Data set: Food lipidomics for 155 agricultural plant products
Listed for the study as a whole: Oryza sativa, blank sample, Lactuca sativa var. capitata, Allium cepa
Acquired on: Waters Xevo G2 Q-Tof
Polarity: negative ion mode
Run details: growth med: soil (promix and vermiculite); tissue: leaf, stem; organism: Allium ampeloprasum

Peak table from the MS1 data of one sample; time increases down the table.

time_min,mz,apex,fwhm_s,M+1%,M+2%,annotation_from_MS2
5.06,952.521,9.6e2,1,-,-,
5.09,970.528,4.5e3,10,-,-,
5.10,180.840,1.2e3,18,-,-,
5.10,969.525,5.0e3,10,-,-,
5.10,842.595,2.4e3,3,58,21,
5.11,971.528,2.7e3,9,37,-,
5.11,802.560,9.7e2,6,-,-,
5.12,197.807,1.6e3,20,-,-,
5.12,158.974,1.2e3,6,19,-,
5.13,609.559,4.3e3,3,45,14,
5.13,987.507,1.0e3,3,-,-,
5.13,842.592,2.3e3,3,-,-,
5.13,859.616,1.2e3,2,-,-,
5.14,100.933,1.5e3,26,-,-,
5.14,858.625,1.2e3,5,58,-,
5.14,883.537,1.2e3,2,75,-,
5.14,176.845,1.2e3,5,-,-,
5.17,1054.510,1.8e3,11,46,-,
5.17,195.812,9.5e2,5,-,-,
5.17,698.594,8.4e2,7,-,-,
5.19,954.535,4.7e3,11,-,-,
5.19,929.514,2.3e3,6,-,-,
5.19,1287.932,1.3e3,4,-,-,
5.21,937.534,5.4e5,6,72,40,
5.21,951.548,1.4e4,7,74,40,
5.21,937.787,3.2e3,7,-,-,
5.21,927.501,3.0e3,10,79,74,
5.21,989.507,2.7e3,8,-,-,
5.21,981.525,1.1e3,10,74,-,
5.23,1081.407,1.6e3,9,55,86,
5.23,991.497,1.4e3,9,-,-,
5.23,981.536,1.2e3,10,69,-,
5.23,1079.403,1.2e3,6,66,-,
5.25,955.528,3.6e3,10,-,-,
5.25,987.554,1.9e3,11,88,-,
5.27,1051.509,6.1e3,12,90,56,
5.27,888.676,5.0e3,6,-,-,
5.27,842.668,1.6e3,6,75,-,
5.29,976.555,2.8e3,11,89,55,
5.29,1006.533,1.0e3,8,-,-,
5.29,1005.534,9.4e2,11,-,-,
5.31,975.557,2.7e3,10,-,-,
5.31,991.510,1.2e3,5,-,-,
5.35,997.545,9.1e2,5,47,-,
5.36,586.521,1.2e3,3,-,-,
5.39,842.590,2.5e3,10,-,-,
5.40,535.471,1.2e3,4,-,-,
5.40,796.579,9.5e2,3,59,-,
5.41,672.567,9.1e2,5,-,-,
5.41,682.600,2.9e3,4,49,18,
5.41,870.663,2.1e3,4,-,-,
5.42,699.585,1.4e3,3,-,-,
5.42,860.632,1.5e3,5,42,-,
5.44,765.616,2.2e3,5,57,-,
5.44,811.625,2.1e3,5,55,-,
5.46,843.604,1.5e3,9,-,-,
5.48,570.524,1.1e5,5,43,10,
5.48,616.530,4.5e4,5,45,10,
5.48,606.501,7.7e3,5,42,47,
5.48,1142.060,3.9e3,6,73,-,
5.48,633.517,2.3e3,7,46,-,
5.48,158.976,1.6e3,23,-,-,
5.49,1463.054,2.2e3,7,-,-,
5.49,1465.061,1.6e3,9,-,-,
5.49,733.363,8.9e2,6,-,-,
5.49,731.366,7.9e2,6,-,-,
5.52,927.498,1.7e3,7,81,61,
5.52,489.431,1.6e3,7,40,-,
5.52,954.526,1.5e3,9,91,-,
5.52,180.839,1.2e3,9,-,-,
5.54,937.533,2.9e4,6,75,44,
5.54,798.598,6.3e3,8,59,25,C45H86NO8P [M-H]-
5.54,1051.521,2.7e3,5,-,-,
5.54,1052.508,1.9e3,6,82,30,
5.54,976.543,1.3e3,6,70,-,
5.54,989.491,1.0e3,10,87,-,
5.54,975.568,8.5e2,6,-,-,
5.57,531.442,3.8e3,5,28,-,
5.57,976.560,1.1e3,8,-,-,
5.59,180.840,1.2e3,7,-,-,
5.61,684.616,1.8e3,3,48,-,
5.61,197.807,7.9e2,4,-,-,
5.61,674.583,8.5e2,3,41,-,
5.62,855.637,2.0e3,4,-,-,
5.62,637.589,1.4e3,4,-,-,
5.62,176.845,1.3e3,2,-,-,
5.62,951.529,7.9e2,2,-,-,
5.63,871.624,2.7e3,6,-,-,
5.63,843.603,1.3e3,3,-,-,
5.63,616.537,1.2e3,4,-,-,
5.63,638.597,1.1e3,3,-,-,
5.64,886.654,9.1e2,3,47,-,
5.64,881.651,6.2e3,5,87,-,
5.65,109.043,8.1e2,3,-,-,
5.66,886.663,1.1e3,2,-,-,
5.66,873.629,9.5e2,3,-,-,
5.66,727.629,2.3e3,4,-,-,
5.66,856.630,1.3e3,4,-,-,
5.67,840.602,2.5e3,5,62,59,
5.67,680.621,2.1e3,3,45,-,
5.67,778.584,1.0e3,4,-,-,
5.67,696.613,8.8e2,3,-,-,
5.67,743.618,2.3e3,4,-,-,
5.67,718.599,1.4e3,3,46,19,
5.67,144.882,1.0e3,1,-,-,
5.68,726.625,4.0e3,5,-,-,
5.68,976.738,1.7e3,6,-,-,
5.68,843.615,1.5e3,5,-,-,
5.68,872.631,1.3e3,6,-,-,
5.68,176.843,1.3e3,14,-,-,
5.68,669.447,8.2e2,1,31,-,
5.69,744.618,1.3e3,4,-,-,
5.69,716.598,2.9e3,4,53,-,
5.70,977.741,1.2e3,4,-,-,
5.71,109.040,1.3e3,10,-,-,
5.71,630.549,1.0e3,4,-,-,
5.72,630.542,7.8e2,6,-,-,
5.73,916.709,5.1e3,5,59,20,
5.73,870.700,2.6e3,5,53,22,
5.73,584.541,2.1e3,5,42,15,
5.73,933.699,1.9e3,5,55,31,
5.73,180.840,9.4e2,7,-,-,
5.74,423.421,1.5e4,5,25,6,
5.75,906.679,4.1e3,5,51,57,
5.75,824.618,2.2e3,5,45,15,
5.75,1030.680,1.6e3,4,84,-,
5.75,968.677,1.4e3,6,-,-,
5.75,797.610,9.1e2,7,-,-,
5.77,812.617,2.9e3,6,-,-,
5.77,586.259,8.1e2,3,-,-,
5.79,869.652,2.0e3,5,-,-,
5.79,159.977,8.3e2,3,-,-,
5.80,871.633,2.1e3,9,-,-,
5.80,671.467,7.9e2,5,-,-,
5.80,813.622,1.5e3,6,-,-,
5.80,886.648,8.3e2,6,-,-,
5.81,100.933,1.7e3,18,-,-,
5.81,1080.743,1.4e3,4,-,-,
5.81,870.626,4.3e3,19,-,-,
5.81,1007.729,1.5e3,5,41,-,
5.83,556.508,2.6e3,4,37,-,
5.83,1079.745,1.7e3,4,-,-,
5.83,545.458,1.4e3,3,-,-,
5.83,602.519,9.9e2,2,-,-,
5.84,831.635,4.4e3,6,67,18,
5.85,872.632,1.0e3,9,-,-,
5.86,821.606,9.1e2,5,54,54,
5.86,857.651,8.9e3,6,61,21,
5.87,847.625,1.7e3,7,55,62,
5.89,603.520,8.9e2,5,25,-,
5.91,710.629,9.6e3,5,52,15,
5.91,664.624,1.3e3,6,-,-,
5.91,762.597,1.0e3,4,-,-,
5.91,700.598,2.7e3,7,52,37,
5.91,176.841,1.1e3,3,-,-,
5.93,727.621,2.4e3,6,64,15,
5.93,700.607,2.3e3,4,61,44,
5.93,602.510,1.6e3,7,-,-,
5.94,824.610,2.3e3,5,51,-,
5.94,1203.527,1.1e3,4,66,38,
5.94,900.656,8.2e2,5,63,19,
5.95,883.668,1.5e4,5,46,19,
5.95,873.636,3.3e3,6,47,55,
5.95,178.842,3.3e3,7,-,-,
5.95,601.487,8.7e2,6,-,-,
5.97,634.535,2.4e3,6,47,31,
5.97,176.843,1.7e3,10,-,-,
5.99,598.557,2.9e4,6,45,11,
5.99,644.563,1.4e4,6,45,13,
5.99,845.652,4.7e3,5,71,-,
5.99,180.838,1.4e3,14,-,-,
5.99,983.740,1.4e3,8,62,-,
5.99,835.625,1.2e3,6,52,38,
6.01,826.634,1.3e4,7,58,17,PE 42:2; C47H90NO8P [M-H]-
6.01,924.598,8.2e2,9,-,-,
6.04,517.462,3.3e3,5,36,-,
6.05,764.613,1.6e3,11,73,-,
6.05,585.488,8.2e2,9,-,-,
6.07,559.475,5.1e4,6,44,9,C36H63O4-
6.07,719.458,1.2e3,6,52,-,
6.09,869.563,1.1e4,6,73,27,
6.09,729.646,1.2e3,5,-,-,
6.10,712.650,4.0e3,6,60,-,
6.10,702.613,1.3e3,7,-,-,
6.10,703.620,1.0e3,4,49,-,
6.16,859.669,4.6e4,6,58,18,
6.16,744.636,9.1e2,7,-,-,
6.17,849.639,5.0e3,6,50,49,
6.17,754.659,1.1e3,5,40,-,
6.18,876.655,1.8e3,8,-,-,
6.21,176.842,1.0e3,6,-,-,
6.22,795.633,1.9e3,3,61,19,
6.22,870.625,1.8e3,17,-,-,
6.22,877.664,9.9e2,9,-,-,
6.23,749.625,9.4e2,3,55,-,
6.23,944.740,7.9e2,4,90,-,
6.24,748.618,9.3e2,7,-,-,
6.26,885.686,3.5e3,5,50,21,
6.26,840.642,1.0e3,7,-,-,
6.28,871.627,1.3e3,11,-,-,
6.30,451.453,1.6e4,5,34,-,
6.30,869.561,1.2e3,7,-,-,
6.30,914.685,9.0e2,9,-,-,
6.30,574.496,8.4e2,2,-,-,
6.31,195.812,1.1e3,5,-,-,
6.32,197.808,9.7e2,9,-,-,
6.33,573.489,1.4e3,5,-,-,
6.36,911.698,1.2e3,5,46,-,
6.36,585.543,1.1e3,1,-,-,
6.37,584.540,1.7e3,5,-,-,
6.37,176.843,1.3e3,10,-,-,
6.41,728.635,9.8e2,5,-,-,
6.41,870.624,1.5e3,9,52,-,
6.42,755.655,1.0e3,3,-,-,
6.42,738.662,3.8e3,3,53,-,
6.42,852.637,8.9e2,4,71,-,
6.42,555.474,8.9e2,2,-,-,
6.44,630.547,1.9e3,5,39,-,
6.44,158.976,1.5e3,10,-,-,
6.46,695.473,8.4e2,4,-,-,
6.47,629.518,8.3e2,2,-,-,
6.47,571.508,1.7e3,5,-,-,
6.48,873.689,7.8e2,2,-,-,
6.49,630.538,1.0e3,2,-,-,
6.50,854.666,2.4e3,6,-,-,
6.51,617.516,1.3e3,4,-,-,
6.52,195.811,1.0e3,3,-,-,
6.52,855.673,1.5e3,5,-,-,
6.52,219.846,8.6e2,5,-,-,
6.53,695.462,8.8e2,11,-,-,
6.54,671.468,1.3e3,4,-,-,
6.54,613.519,1.2e3,5,38,-,
6.55,613.526,1.2e3,5,38,-,
6.56,587.505,2.0e4,5,45,10,C38H67O4-
6.56,747.491,1.4e3,6,58,-,
6.56,650.502,8.7e2,4,-,-,
6.59,740.679,1.8e3,5,36,-,
6.63,109.040,1.0e3,6,-,-,
6.64,877.676,1.5e3,3,58,44,
6.64,887.698,5.2e3,5,67,26,
6.68,1443.949,8.4e2,3,137,-,
6.68,669.451,1.1e3,7,-,-,
6.70,848.602,1.0e3,6,-,-,
6.71,100.933,1.8e3,15,-,-,
6.76,176.843,2.5e3,9,-,-,
6.76,671.467,1.6e3,6,-,-,
6.76,109.039,8.3e2,7,-,-,
6.77,178.842,3.8e3,8,-,-,
6.77,870.621,1.3e3,9,77,-,
6.79,695.468,1.2e3,8,-,-,
6.80,219.846,1.2e3,5,-,-,
6.80,937.542,8.3e2,4,-,-,
6.80,693.452,7.9e2,2,-,-,
6.81,180.839,2.3e3,6,-,-,
6.82,197.808,1.4e3,3,-,-,
6.84,479.482,5.7e3,2,-,-,
6.85,479.485,5.7e3,6,37,10,
6.85,1445.948,2.1e3,13,98,44,
6.88,862.619,8.6e3,5,60,27,
6.99,1445.961,1.8e3,4,-,-,
6.99,176.842,1.4e3,22,-,-,
6.99,671.469,1.1e3,11,-,-,
7.00,669.454,9.5e2,7,-,-,
7.01,641.555,1.4e3,5,-,-,
7.03,615.539,1.0e3,6,51,-,
7.03,197.808,8.8e2,14,-,-,
7.03,642.555,8.6e2,3,-,-,
7.06,915.731,1.0e3,2,-,-,
7.07,916.735,1.0e3,5,-,-,
7.09,915.743,1.3e3,3,-,-,
7.10,1447.973,3.7e3,15,93,-,
7.12,671.471,9.5e2,4,43,-,
7.16,695.469,9.0e2,6,-,-,
7.18,937.536,7.9e2,2,-,-,
7.20,1449.980,1.8e3,16,26,-,
7.21,671.471,9.6e2,2,-,-,
7.26,180.841,7.9e2,2,-,-,
7.27,671.467,1.2e3,14,-,-,
7.27,941.749,1.1e3,4,-,-,
7.27,144.882,8.5e2,2,-,-,
7.32,587.469,1.8e3,5,-,-,
7.34,588.473,8.0e2,5,-,-,
7.34,195.809,9.1e2,4,-,-,
7.39,937.538,1.8e3,1,68,-,
7.40,1448.983,1.2e3,1,118,-,
7.41,695.466,9.4e2,5,58,-,
7.43,197.808,1.2e3,8,-,-,
7.43,1448.969,9.6e2,6,-,-,
7.44,669.585,2.6e3,6,54,15,
7.44,195.812,9.3e2,6,-,-,
7.45,1450.988,8.9e2,3,-,-,
7.45,1447.973,1.5e3,6,-,-,
7.50,669.452,8.7e2,5,-,-,
7.51,937.530,1.3e3,3,65,-,
7.52,933.731,1.3e3,2,-,-,
7.53,933.743,1.4e3,3,-,-,
7.54,943.764,4.9e3,6,78,34,
7.55,695.467,1.1e3,6,-,-,
7.55,1449.965,8.2e2,5,-,-,
7.56,933.731,1.3e3,2,56,-,
7.57,671.465,1.2e3,10,56,-,
7.58,158.975,1.2e3,16,14,-,
7.58,180.839,1.0e3,11,-,-,
7.60,195.807,8.2e2,2,-,-,
7.61,669.453,8.1e2,12,-,-,
7.62,1448.970,1.1e3,6,-,-,
7.62,100.934,1.2e3,7,-,-,
7.62,975.816,8.5e2,7,67,-,
7.63,158.974,1.2e3,4,-,-,
7.63,109.040,1.1e3,5,-,-,
7.65,943.775,8.4e2,1,-,-,
7.67,109.038,1.1e3,2,-,-,
7.67,695.464,8.3e2,6,-,-,
7.67,195.810,8.6e2,6,-,-,
7.68,100.932,1.4e3,18,-,-,
7.69,158.976,1.3e3,2,-,-,
7.70,969.782,1.2e3,3,63,-,
7.74,958.785,8.8e2,5,-,-,
7.75,180.842,8.4e2,4,-,-,
7.77,975.824,8.0e2,4,-,-,
7.77,615.500,1.0e3,6,53,-,
7.81,957.780,1.0e3,5,-,-,
7.83,748.617,8.9e3,7,61,19,
7.85,697.618,1.5e3,5,57,-,
7.85,669.448,9.5e2,2,-,-,
7.90,197.809,8.1e2,3,-,-,
7.90,158.976,1.2e3,7,-,-,
7.92,109.040,1.2e3,8,-,-,
7.92,973.786,1.1e3,2,-,-,
7.95,961.760,2.0e3,4,-,-,
7.95,973.800,1.9e3,5,-,-,
7.95,669.454,8.2e2,8,-,-,
7.96,963.764,9.4e2,4,54,-,
7.96,971.794,6.1e3,6,71,-,
7.98,962.767,1.1e3,5,-,-,
7.98,963.779,1.0e3,4,-,-,
7.98,671.471,8.5e2,4,58,-,
8.00,158.975,1.2e3,8,-,-,
8.01,100.932,1.7e3,6,-,-,
8.01,195.810,9.5e2,3,-,-,
8.02,695.466,1.1e3,4,-,-,
8.03,176.843,1.4e3,11,-,-,
8.04,197.808,9.8e2,4,-,-,
8.07,671.463,8.4e2,8,-,-,
8.07,180.840,1.0e3,5,-,-,
8.11,938.538,9.7e2,2,59,23,
8.20,197.808,9.0e2,7,-,-,
8.21,671.462,1.4e3,1,-,-,
8.23,589.592,2.1e3,5,-,-,
8.23,671.470,8.4e2,2,-,-,
8.26,195.811,9.3e2,3,-,-,
8.29,109.040,1.2e3,13,-,-,
8.30,176.843,1.6e3,15,-,-,
8.32,695.465,8.9e2,6,-,-,
8.37,671.458,1.1e3,2,-,-,
8.37,669.453,8.4e2,3,44,-,
8.39,180.839,1.2e3,14,-,-,
8.41,158.975,1.4e3,10,-,-,
8.42,671.467,1.2e3,15,-,-,
8.53,180.841,1.3e3,2,-,-,
8.53,695.460,9.0e2,5,-,-,
8.57,180.841,1.0e3,2,-,-,
8.58,158.976,1.2e3,9,-,-,
8.60,671.467,9.7e2,4,-,-,
8.63,180.839,1.5e3,2,-,-,
8.65,176.843,1.5e3,43,-,-,
8.71,695.463,9.2e2,12,-,-,
8.73,618.620,8.6e2,1,23,-,
8.74,617.626,1.7e3,5,-,-,
8.74,144.880,8.1e2,2,-,-,
8.76,176.840,1.3e3,3,-,-,
8.77,947.782,8.0e2,8,-,-,
8.79,946.776,1.3e3,7,-,-,
8.89,197.810,9.2e2,5,-,-,
9.00,671.462,1.1e3,2,-,-,
9.07,158.976,1.2e3,35,-,-,
9.11,695.466,8.8e2,5,-,-,
9.15,671.469,1.1e3,13,-,-,
9.22,180.840,1.3e3,10,-,-,
9.23,975.816,1.3e3,7,-,-,
9.25,974.811,1.6e3,8,-,-,
9.32,109.040,1.2e3,5,-,-,
9.33,695.466,8.2e2,9,-,-,
9.34,176.843,1.7e3,22,-,-,
9.34,671.464,1.1e3,2,-,-,
9.35,144.876,1.0e3,1,-,-,
9.36,671.472,1.0e3,6,-,-,
9.37,180.840,1.1e3,8,-,-,
9.38,100.931,1.3e3,2,-,-,
9.40,158.975,1.3e3,10,-,-,
9.46,180.840,1.1e3,12,-,-,
9.48,100.933,1.3e3,7,-,-,
9.49,176.845,1.4e3,2,-,-,
9.49,669.455,9.1e2,4,36,-,
9.55,671.466,1.1e3,11,-,-,
9.57,100.931,1.3e3,3,-,-,
9.57,669.449,1.1e3,4,-,-,
9.60,158.976,1.2e3,11,-,-,
9.64,100.935,8.9e2,2,-,-,
9.79,180.840,1.3e3,14,-,-,
